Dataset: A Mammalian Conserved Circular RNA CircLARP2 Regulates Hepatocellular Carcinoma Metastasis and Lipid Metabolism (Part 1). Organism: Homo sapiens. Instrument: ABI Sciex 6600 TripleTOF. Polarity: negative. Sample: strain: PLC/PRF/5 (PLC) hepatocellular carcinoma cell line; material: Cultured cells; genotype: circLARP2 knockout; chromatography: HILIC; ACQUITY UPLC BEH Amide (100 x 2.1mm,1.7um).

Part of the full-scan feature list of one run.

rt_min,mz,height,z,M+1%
13.88,1482.2471,2.6e5,1,111
13.88,693.5690,2.2e5,-,-
13.88,1664.3626,1.9e5,-,-
13.90,943.6583,5.1e5,1,65
13.90,973.6755,4.7e5,1,76
13.90,1004.6200,3.0e5,-,-
13.90,1759.3655,1.4e5,-,-
13.90,728.6029,9.2e4,-,-
13.92,872.6856,9.8e5,1,65
13.92,876.6857,7.5e5,1,53
13.92,728.6437,6.2e5,1,49
13.92,872.6390,3.4e5,-,-
13.92,852.6682,3.3e5,-,-
13.92,938.6887,2.4e5,-,-
13.92,1666.3636,1.7e5,-,-
13.93,827.6850,2.8e5,-,-
13.93,824.6221,9.3e4,-,-
13.95,1041.6594,2.0e5,1,68
13.95,634.6159,1.8e5,-,-
13.95,834.6604,1.6e5,-,-
13.95,1073.6114,1.2e5,-,-
13.97,1194.8147,7.5e5,1,68
13.97,1057.6400,6.6e5,1,62
13.97,784.6256,6.2e5,1,44
13.97,917.6526,5.5e5,1,57
13.97,1011.6422,2.4e5,1,93
13.97,873.6421,1.9e5,-,-
13.97,1262.8013,1.6e5,1,59
13.97,808.6245,1.4e5,-,-
13.97,1079.6317,1.3e5,1,82
13.97,778.6147,1.1e5,1,46
13.97,867.6646,1.1e5,-,-
13.97,670.5939,9.7e4,-,-
13.98,1063.6566,8.1e5,1,66
13.98,1131.6455,3.6e5,1,53
13.98,1125.6268,3.4e5,1,67
13.98,985.6407,2.9e5,-,-
13.98,256.9559,1.9e5,-,-
13.98,1053.6266,1.6e5,1,61
13.98,987.6432,1.6e5,-,-
13.98,1193.6164,1.5e5,1,67
13.98,1148.8077,1.3e5,-,-
13.98,833.6149,1.3e5,-,-
13.98,1057.7484,1.1e5,-,-
13.98,872.5683,1.0e5,-,-
13.98,1109.6523,1.0e5,-,-
14.00,654.6064,8.2e5,1,50
14.00,953.6984,2.7e5,1,62
14.00,608.5998,1.2e5,1,45
14.02,844.6901,5.3e5,-,-
14.02,624.5955,2.8e5,1,42
14.02,1046.7771,1.5e5,1,61
14.02,306.9198,1.2e5,-,-
14.02,238.9322,9.9e4,-,-
14.02,747.5669,9.6e4,-,-
14.02,1002.7558,9.2e4,1,98
14.04,248.9613,7.5e5,-,-
14.04,316.9489,5.8e5,-,-
14.04,304.9150,4.0e5,-,-
14.04,894.6247,3.8e5,1,59
14.04,831.6005,1.5e5,-,-
14.04,514.8943,1.4e5,-,-
14.04,440.8901,1.3e5,-,-
14.04,452.9245,1.2e5,-,-
14.04,1575.3030,1.2e5,1,138
14.04,294.9540,1.1e5,-,-
14.04,781.5090,1.0e5,-,-
14.04,798.6881,9.5e4,-,-
14.05,310.9321,6.9e5,-,-
14.05,771.6442,5.1e5,1,54
14.05,791.5398,4.7e5,1,65
14.05,378.9197,4.6e5,-,-
14.05,731.6326,4.4e5,1,57
14.05,1507.3185,4.2e5,1,80
14.05,384.9367,2.6e5,-,-
14.05,832.6106,2.4e5,-,-
14.05,1101.7518,2.3e5,-,-
14.05,952.7463,1.7e5,-,-
14.05,1168.7353,1.4e5,-,-
14.05,288.9372,1.3e5,-,-
14.07,806.6001,1.2e6,1,64
14.07,736.6488,1.1e6,1,49
14.07,1088.7478,6.3e5,1,73
14.07,774.5300,6.2e5,1,56
14.07,1330.2175,5.0e5,1,97
14.07,693.9555,3.4e5,-,-
14.07,390.3755,3.2e5,1,37
14.07,984.7469,3.2e5,1,74
14.07,987.7562,2.5e5,1,43
14.07,1408.2322,1.9e5,1,119
14.07,446.9075,1.9e5,-,-
14.07,1018.6823,1.8e5,-,-
14.07,734.6330,1.6e5,-,-
14.07,372.9026,1.6e5,-,-
14.07,822.5799,1.5e5,-,-
14.07,762.5836,1.4e5,-,-
14.07,910.6956,1.3e5,-,-
14.07,217.1124,9.3e4,-,-
14.09,974.7543,8.7e5,1,77
14.09,950.6956,6.9e5,1,53
